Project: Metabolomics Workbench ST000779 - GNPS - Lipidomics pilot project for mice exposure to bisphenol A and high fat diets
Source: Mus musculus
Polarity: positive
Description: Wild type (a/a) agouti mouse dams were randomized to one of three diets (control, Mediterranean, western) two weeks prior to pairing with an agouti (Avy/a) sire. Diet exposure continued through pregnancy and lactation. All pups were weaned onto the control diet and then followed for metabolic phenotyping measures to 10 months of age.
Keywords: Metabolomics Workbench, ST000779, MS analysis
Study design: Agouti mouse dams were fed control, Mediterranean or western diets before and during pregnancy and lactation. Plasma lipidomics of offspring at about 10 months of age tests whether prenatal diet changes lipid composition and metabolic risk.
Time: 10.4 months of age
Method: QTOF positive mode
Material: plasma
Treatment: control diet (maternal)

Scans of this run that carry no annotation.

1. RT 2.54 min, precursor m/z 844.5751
184.0718: 6.4
367.3202: 3.5
513.3008: 39.4
532.3777: 10.7
548.6713: 5.6
550.3877: 100.0
565.2608: 3.6
572.3692: 97.5
608.3901: 10.0
608.4169: 5.1
625.2005: 4.8
625.3179: 40.8
625.4066: 3.2
625.4476: 8.4
650.1306: 5.1
650.1525: 3.0
650.4244: 4.4
844.5723: 61.9

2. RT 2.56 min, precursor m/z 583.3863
177.1114: 2.0
184.0745: 2.3
195.0354: 23.4
219.1746: 100.0
239.1492: 43.0
371.0559: 13.8
389.0647: 6.4
435.3687: 30.1
452.3949: 58.3
525.3752: 12.3
565.0815: 2.8
583.3852: 56.9

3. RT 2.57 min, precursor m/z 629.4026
163.1111: 2.4
195.0363: 52.1
203.1413: 2.4
219.1748: 100.0
239.1499: 8.4
371.0558: 16.0
389.0676: 9.2
435.3686: 12.1
452.3954: 20.5
477.2217: 2.8
520.2709: 2.8
524.3745: 2.5
525.3781: 23.2
527.1916: 2.5
547.3551: 3.2
583.2538: 11.2
583.3849: 69.2
629.3972: 13.9

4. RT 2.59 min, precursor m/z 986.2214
598.1671: 3.9
695.3607: 100.0
792.1963: 81.3
986.2267: 17.8

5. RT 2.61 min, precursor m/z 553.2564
165.0925: 2.9
184.0730: 1.3
205.1215: 0.8
217.0165: 0.8
413.3242: 37.2
419.1799: 2.4
427.2786: 1.5
427.2957: 1.0
427.3587: 12.1
553.2558: 100.0

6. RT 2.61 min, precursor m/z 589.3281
59.0640: 21.0
201.0439: 3.0
219.0567: 1.8
395.0732: 7.9
413.3246: 8.9
419.1858: 1.8
427.3560: 2.6
553.2557: 72.9
553.4064: 4.9
589.3270: 100.0

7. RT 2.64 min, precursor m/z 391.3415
149.0231: 16.0
184.8568: 4.1
195.0355: 85.4
195.1246: 15.2
196.0388: 9.6
197.0410: 9.9
239.2382: 15.6
257.2449: 4.2
268.9529: 8.4
295.0054: 3.7
311.0009: 11.1
313.2748: 100.0
329.0080: 16.1
331.2830: 18.9
353.0439: 5.5
371.0544: 69.1
371.2403: 6.9
371.3056: 6.5

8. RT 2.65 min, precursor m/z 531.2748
119.0866: 31.6
133.0647: 11.2
177.1125: 1.3
195.0372: 1.6
195.1229: 25.2
201.0444: 3.3
235.1485: 2.7
243.1008: 2.6
263.1270: 4.6
307.1182: 5.0
313.2732: 3.7
371.0531: 2.8
371.0748: 1.2
391.3423: 20.0
397.2007: 7.9
408.3698: 11.7
411.1793: 6.9
531.2742: 100.0

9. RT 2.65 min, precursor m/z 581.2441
147.1173: 1.3
195.1227: 2.5
219.0521: 1.2
235.1486: 1.1
239.0466: 1.9
263.1279: 2.2
307.1218: 1.5
337.0233: 7.9
391.3420: 5.4
393.0851: 5.8
397.2015: 4.9
408.3708: 2.0
411.1797: 3.2
469.1181: 4.4
525.1808: 20.1
531.2734: 54.0
581.2429: 100.0

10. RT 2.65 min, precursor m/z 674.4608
267.1229: 6.3
323.1851: 10.7
337.0235: 9.9
393.0891: 6.8
415.1758: 6.0
433.1865: 6.7
469.1176: 7.5
471.2377: 5.3
489.2487: 8.4
525.1808: 29.7
527.2996: 9.7
531.2742: 28.1
545.3116: 21.5
581.2439: 100.0
601.3748: 9.9
614.1786: 9.9
616.1761: 13.9
674.4556: 44.2

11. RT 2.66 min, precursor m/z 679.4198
313.2744: 5.2
323.1844: 5.2
331.2842: 9.7
332.2899: 7.7
348.3110: 5.5
349.3146: 5.3
527.3023: 5.7
545.3110: 6.1
546.3134: 5.2
581.2449: 20.1
614.1787: 7.1
616.1784: 9.7
617.1805: 7.8
638.3077: 13.5
674.4621: 18.0
675.2586: 64.6
675.4623: 11.5
679.4188: 100.0

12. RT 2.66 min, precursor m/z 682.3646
313.2758: 6.7
314.2794: 5.6
331.2831: 7.4
332.2906: 7.5
349.3102: 3.4
545.3154: 3.5
581.2438: 17.1
582.2524: 4.7
614.1760: 4.0
617.1769: 3.6
619.1859: 3.1
637.3024: 16.9
638.3063: 10.2
674.4537: 7.9
675.2620: 28.6
675.4650: 3.8
679.4197: 97.1
682.3655: 100.0

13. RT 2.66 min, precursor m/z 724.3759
88.0771: 4.5
313.2760: 3.0
314.2745: 2.8
331.2849: 4.1
525.1802: 3.1
545.3073: 3.2
581.2438: 18.1
617.1869: 3.1
637.3064: 18.5
638.3090: 6.1
674.4457: 2.9
675.2639: 18.2
679.4172: 55.2
682.1916: 2.3
682.3633: 100.0
724.3735: 40.6

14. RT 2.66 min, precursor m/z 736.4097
100.1130: 9.8
295.1961: 0.9
314.2799: 0.8
525.1795: 1.0
581.2442: 3.7
618.1794: 0.8
626.4704: 1.7
637.3034: 4.5
638.3127: 2.6
674.4507: 1.1
675.2598: 3.3
675.4600: 0.8
679.4194: 12.5
682.3640: 21.4
700.5151: 2.0
724.3777: 17.7
724.4738: 1.2
736.4117: 100.0

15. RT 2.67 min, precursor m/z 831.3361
195.0364: 100.0
679.4235: 4.7
682.3630: 7.7
724.3690: 7.4
736.2762: 3.5
736.4122: 58.3
736.4855: 4.0
831.3348: 96.9

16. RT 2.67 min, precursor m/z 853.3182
195.0363: 26.7
217.0180: 28.4
617.1840: 1.9
659.2885: 40.5
679.4222: 1.0
682.3613: 1.4
682.3837: 1.3
724.3727: 1.9
736.2784: 1.2
736.4105: 14.1
736.4767: 1.2
831.3372: 49.5
853.3182: 100.0

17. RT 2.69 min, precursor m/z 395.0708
151.0953: 17.5
201.0444: 20.1
219.0551: 9.1
347.3149: 10.2
353.2157: 2.0
353.2661: 100.0
364.3402: 11.0
395.0728: 10.6

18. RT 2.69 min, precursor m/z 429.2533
201.0437: 1.5
219.0538: 2.7
295.1948: 66.4
313.2054: 70.0
331.2162: 8.5
347.3186: 1.9
353.2664: 12.8
369.2319: 14.3
395.0726: 2.8
411.3480: 2.2
429.2533: 100.0

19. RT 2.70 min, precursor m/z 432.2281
195.0353: 3.0
237.0828: 3.2
238.0870: 3.7
295.1951: 30.9
313.2058: 100.0
327.2238: 2.4
331.2152: 12.5
353.2658: 2.3
355.2501: 2.0
369.2314: 10.3
429.2522: 84.8
432.2278: 6.6

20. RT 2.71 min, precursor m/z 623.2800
184.0730: 13.0
232.9832: 4.8
250.9938: 4.7
269.0040: 3.0
325.0315: 5.4
489.2231: 23.1
520.3775: 8.4
538.3886: 100.0
563.2610: 41.6
623.2832: 18.7

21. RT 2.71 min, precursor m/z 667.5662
232.9838: 2.8
250.9917: 6.7
269.0052: 14.9
287.0128: 3.7
311.0163: 4.7
313.2065: 5.1
325.0321: 8.7
337.2931: 100.0
489.2232: 45.3
520.3841: 4.3
538.3885: 55.9
563.2612: 67.6
607.4688: 4.7
623.2818: 36.3
623.4108: 3.4
623.4327: 2.9
623.5132: 2.9
667.5712: 20.2

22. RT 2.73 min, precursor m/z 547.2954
217.0180: 100.0
239.1448: 2.4
239.2365: 2.6
241.2446: 2.9
257.2472: 5.1
259.2568: 2.8
315.2791: 18.5
333.2925: 5.8
353.2666: 6.9
445.0199: 2.4
488.2880: 3.6
547.2982: 13.7

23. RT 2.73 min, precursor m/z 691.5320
337.0241: 1.5
353.2673: 74.0
371.2661: 2.1
393.0854: 1.5
469.1064: 2.1
525.1778: 6.7
581.2465: 25.9
609.4981: 2.4
637.3068: 54.4
654.3354: 8.6
683.5414: 6.4
691.5305: 100.0

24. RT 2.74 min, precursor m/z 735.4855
295.1943: 7.4
313.2057: 10.3
353.2675: 2.6
369.2309: 8.3
387.2430: 7.8
405.2097: 7.7
580.5359: 2.9
581.2440: 2.2
607.4644: 8.9
617.1823: 9.8
625.4726: 15.8
637.3040: 6.0
691.3156: 2.7
691.5278: 25.8
695.3606: 100.0
699.5071: 21.8
735.4862: 76.5

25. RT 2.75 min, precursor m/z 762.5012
295.1943: 13.9
313.2059: 25.0
331.2163: 3.7
369.2325: 14.9
387.2431: 6.4
429.2531: 70.0
431.2577: 2.0
432.2280: 65.9
450.2390: 1.4
607.4606: 9.5
625.4728: 10.8
699.5109: 32.7
702.5133: 1.5
735.4835: 2.5
759.5308: 68.6
762.5060: 100.0

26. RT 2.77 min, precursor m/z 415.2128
182.0959: 9.5
337.2938: 14.9
363.1943: 6.7
378.2218: 100.0
415.2107: 17.6

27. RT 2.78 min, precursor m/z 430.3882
295.1943: 8.9
296.1963: 33.6
303.0857: 3.5
311.2957: 80.5
313.2049: 16.2
314.2087: 51.2
331.2211: 5.3
332.2196: 7.9
337.2940: 16.7
363.1943: 5.4
369.2361: 2.5
370.2372: 8.6
372.0570: 2.1
378.2227: 100.0
415.2117: 53.9
415.2779: 5.8
415.3094: 3.2
430.3895: 83.1

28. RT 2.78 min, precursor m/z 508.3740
181.0256: 3.8
184.0739: 6.3
195.0357: 3.1
295.1950: 4.2
296.1985: 13.3
311.2959: 65.1
313.2083: 17.7
314.2101: 51.6
332.2185: 10.5
337.2903: 4.5
370.2333: 10.4
372.0601: 3.3
378.2216: 26.1
415.2093: 15.9
415.2874: 6.5
430.2567: 62.4
430.3917: 75.5
508.3776: 100.0

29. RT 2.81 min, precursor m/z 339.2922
69.0695: 2.1
149.1320: 1.8
239.2362: 25.0
247.2458: 4.1
256.9662: 6.0
257.2468: 8.5
265.2501: 3.8
273.0117: 3.4
274.9729: 7.1
283.1729: 2.2
292.9842: 3.0
312.2961: 2.7
313.2747: 89.1
331.2184: 6.5
331.2854: 18.4
339.2906: 100.0

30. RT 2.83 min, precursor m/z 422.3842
89.0616: 4.9
151.0964: 24.7
195.0379: 4.2
247.2428: 30.6
257.2484: 2.9
265.2532: 62.5
274.9753: 5.1
283.2659: 10.7
301.2721: 5.4
315.0009: 3.2
319.2845: 100.0
339.2897: 88.3
357.3006: 66.4
357.3585: 2.8
387.3350: 3.1
405.3571: 22.7
405.3830: 2.9
422.3850: 22.0

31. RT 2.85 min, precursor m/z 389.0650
116.9678: 11.8
195.0359: 100.0
371.0547: 20.2
389.0658: 5.5

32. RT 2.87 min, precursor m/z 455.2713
195.0352: 73.2
321.2104: 87.5
329.0056: 1.9
339.2213: 82.8
353.2371: 3.1
357.2303: 2.3
371.0547: 16.5
381.2686: 2.0
389.0643: 3.7
395.2476: 35.3
455.2671: 100.0

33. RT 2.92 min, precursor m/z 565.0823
195.0356: 23.9
268.9498: 2.5
310.9969: 4.9
329.0079: 13.0
353.0446: 2.6
371.0551: 100.0
466.3307: 2.3
565.0838: 7.0

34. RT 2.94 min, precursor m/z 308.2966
195.0359: 100.0
237.0834: 50.2
273.2529: 3.3
291.2683: 10.3
308.2949: 17.8

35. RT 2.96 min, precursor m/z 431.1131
116.9686: 3.2
195.0354: 68.2
237.0828: 100.0
265.2530: 4.4
339.2898: 7.1
357.3015: 4.8
371.0548: 3.0
379.2264: 7.3
379.2830: 91.9
431.1132: 5.0

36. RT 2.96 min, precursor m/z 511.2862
142.9386: 15.2
184.0717: 2.2
195.0362: 74.5
237.0833: 100.0
339.2913: 4.0
357.3004: 2.2
379.2230: 3.4
379.2828: 38.1
390.9736: 4.2
408.9799: 5.2
431.1123: 9.3
431.2288: 3.0
431.2604: 2.3
431.3201: 3.5
451.0024: 2.1
451.2449: 2.4
511.2886: 7.8

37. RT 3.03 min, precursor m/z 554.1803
223.0627: 12.3
225.0449: 3.4
263.1284: 3.3
267.0001: 3.2
281.0506: 3.4
285.0100: 7.5
297.0827: 2.7
299.0623: 8.2
307.1164: 3.2
355.0705: 27.8
371.1018: 46.0
397.2025: 7.9
411.1796: 5.6
519.1385: 2.5
531.2733: 100.0
531.3766: 2.4
537.1489: 4.0
554.1802: 7.0

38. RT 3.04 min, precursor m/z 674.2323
355.0694: 4.6
371.1016: 7.6
441.9901: 2.9
531.2746: 4.6
554.2592: 12.4
557.1609: 4.9
614.1816: 23.4
616.1774: 100.0
674.2293: 20.0

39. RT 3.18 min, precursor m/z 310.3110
195.0354: 100.0
228.2321: 20.9
253.0897: 7.4
310.3118: 38.2

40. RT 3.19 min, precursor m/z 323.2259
56.9662: 2.1
195.0352: 52.1
228.2330: 40.6
253.0919: 5.5
310.2327: 1.7
310.2514: 2.4
310.3120: 70.2
323.2262: 100.0

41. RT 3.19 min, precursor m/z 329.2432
62.0621: 1.9
195.0353: 35.2
195.0623: 1.9
215.0923: 1.7
228.2317: 28.3
243.1246: 2.6
253.0876: 4.2
253.1405: 1.9
310.2058: 2.1
310.2594: 2.1
310.3127: 53.9
323.2261: 84.1
329.2416: 100.0

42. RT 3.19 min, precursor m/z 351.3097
99.0636: 1.3
195.0340: 1.6
197.1278: 0.6
228.2336: 2.2
277.2684: 0.9
310.2640: 0.9
310.3089: 4.3
323.2267: 4.6
329.2070: 0.9
329.2440: 15.6
329.2955: 4.2
329.3224: 1.3
333.2969: 0.7
334.2788: 1.2
340.2531: 0.7
341.2367: 18.1
351.3082: 100.0

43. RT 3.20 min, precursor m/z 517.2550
195.0354: 7.5
217.0172: 21.8
232.9830: 17.1
237.0824: 12.5
250.9941: 13.4
269.0027: 6.0
309.2115: 33.0
323.2242: 17.1
327.2210: 99.4
341.2365: 41.2
345.2345: 7.7
383.2472: 19.8
411.0430: 6.8
431.3910: 5.2
443.2668: 93.2
443.3181: 6.9
443.3442: 5.3
517.2542: 100.0

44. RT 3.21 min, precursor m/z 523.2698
148.8872: 4.6
217.0187: 21.9
232.9845: 4.7
237.0838: 5.2
239.0000: 40.6
250.9932: 13.6
269.0048: 23.4
287.0168: 6.7
309.2112: 9.4
323.2232: 7.3
327.2213: 42.6
341.2366: 20.3
345.2253: 4.0
383.2477: 6.2
431.3817: 6.6
443.2684: 43.2
517.2542: 100.0
523.2748: 15.3

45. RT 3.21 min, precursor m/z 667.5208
217.0186: 1.3
238.9993: 5.0
269.0020: 2.4
309.2102: 13.0
323.2256: 3.1
327.2207: 10.9
329.2442: 1.3
341.2340: 3.0
345.2253: 1.3
383.2460: 5.5
443.2701: 3.2
517.2540: 10.4
523.2610: 1.5
523.3608: 2.0
607.4951: 2.9
629.4049: 11.3
629.4773: 18.0
667.5182: 100.0

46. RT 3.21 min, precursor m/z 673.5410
309.2106: 6.7
323.2238: 3.5
327.2201: 19.8
329.2431: 16.9
341.2379: 5.2
345.2299: 2.0
367.2816: 3.1
383.2458: 4.9
517.2589: 4.6
629.4092: 7.0
629.4795: 11.7
667.5192: 100.0

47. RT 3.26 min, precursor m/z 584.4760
195.0347: 22.8
196.0390: 12.5
250.9930: 6.8
269.0054: 15.3
342.9181: 13.4
360.9301: 12.4
371.0557: 6.7
371.2272: 14.3
372.0573: 16.5
390.0692: 6.0
427.0121: 21.9
445.0241: 100.0
446.2454: 7.0
475.2860: 5.4
487.0335: 23.4
487.2336: 24.4
487.3582: 7.6
584.4729: 43.8

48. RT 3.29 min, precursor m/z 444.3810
59.0632: 100.0
199.0736: 3.9
299.1631: 6.1
310.2156: 2.4
315.1790: 6.5
328.2272: 6.9
338.9684: 3.8
341.2363: 3.2
342.2386: 4.8
384.2512: 3.8
399.1395: 2.2
399.2528: 25.2
399.3078: 5.2
399.3281: 5.7
427.3062: 8.7
444.3810: 99.6

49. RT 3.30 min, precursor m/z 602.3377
217.0172: 13.1
236.1634: 4.6
250.1793: 11.4
266.1703: 4.5
310.2084: 3.2
315.1841: 8.3
327.2258: 3.9
328.2292: 7.5
342.2374: 4.1
399.2489: 9.4
399.2924: 3.8
408.3086: 17.2
427.3076: 7.7
444.2613: 11.1
444.3361: 11.3
444.3803: 100.0
543.2675: 3.9
602.3426: 15.6

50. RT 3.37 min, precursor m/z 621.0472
146.8721: 4.8
324.9035: 4.9
341.3055: 38.7
342.9154: 11.2
360.9290: 9.8
415.3426: 100.0
427.0126: 41.8
433.3484: 5.9
445.0229: 75.7
450.3801: 7.1
489.2967: 12.1
515.3600: 5.1
532.2784: 24.2
532.3310: 21.4
532.3825: 21.5
532.4465: 20.2
603.0297: 55.1
621.0401: 98.4

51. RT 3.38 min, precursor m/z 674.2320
415.3426: 2.9
427.0143: 2.5
441.9835: 2.7
445.0239: 8.1
557.1623: 5.9
603.0277: 5.4
614.1820: 21.5
616.1770: 100.0
621.0403: 10.7
674.2290: 19.6

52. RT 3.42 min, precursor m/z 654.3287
393.0883: 2.6
525.1807: 2.2
560.4083: 2.8
578.4196: 30.5
581.2431: 4.1
637.3072: 100.0
654.3340: 21.8

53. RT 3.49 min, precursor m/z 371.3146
116.9678: 11.4
184.8549: 4.4
195.0355: 100.0
265.2536: 2.6
268.9494: 9.6
295.0013: 2.7
309.2787: 30.9
310.9969: 12.4
329.0075: 24.4
353.0439: 7.0
371.3170: 7.6

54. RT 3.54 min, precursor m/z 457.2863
314.9859: 2.1
323.2256: 54.8
341.2367: 61.9
359.2458: 4.9
381.2976: 31.8
396.9890: 2.9
397.2622: 13.7
401.1960: 12.5
439.2746: 1.3
457.2841: 100.0

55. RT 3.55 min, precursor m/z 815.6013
323.2256: 20.1
341.2358: 44.5
359.2455: 3.7
381.2983: 4.6
397.2638: 10.8
415.2727: 4.1
457.2828: 100.0
603.0317: 3.8
621.0385: 2.6
663.5242: 5.6
681.5289: 4.3
755.5716: 22.4
797.0587: 2.1
815.5909: 67.4

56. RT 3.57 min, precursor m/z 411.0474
217.0181: 100.0
341.3054: 4.8
365.3246: 23.8
411.0471: 16.3

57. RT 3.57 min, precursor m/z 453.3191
217.0176: 100.0
259.0645: 11.6
338.2027: 2.1
365.3210: 6.3
411.0452: 22.9
453.3196: 83.8

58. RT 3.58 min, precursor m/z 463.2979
104.9924: 3.4
217.0172: 21.8
259.0647: 6.6
329.2416: 5.3
365.3256: 2.0
381.2976: 48.2
403.2778: 12.5
411.0468: 9.9
453.0930: 3.0
453.3186: 100.0
463.2947: 24.3

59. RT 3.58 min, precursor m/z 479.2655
195.0355: 2.2
213.0057: 4.4
217.0175: 9.2
259.0643: 6.2
329.2397: 5.6
381.2984: 100.0
403.2784: 15.2
403.3569: 3.6
405.2265: 13.6
411.0463: 5.3
444.2802: 4.0
445.3683: 2.5
453.1864: 3.0
453.3194: 77.5
463.2853: 38.5
463.3803: 4.7
463.4007: 2.2
479.2652: 63.5

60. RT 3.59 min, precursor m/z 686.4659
279.1231: 25.8
310.3088: 4.8
311.3126: 4.4
329.2462: 4.2
381.2974: 41.0
403.2775: 10.3
405.2295: 13.3
445.1855: 40.9
453.3195: 31.3
453.3446: 5.3
463.2682: 7.0
463.2932: 16.3
479.2660: 64.7
479.3417: 5.3
501.2492: 18.1
557.3017: 6.1
557.3260: 5.0
686.4625: 100.0
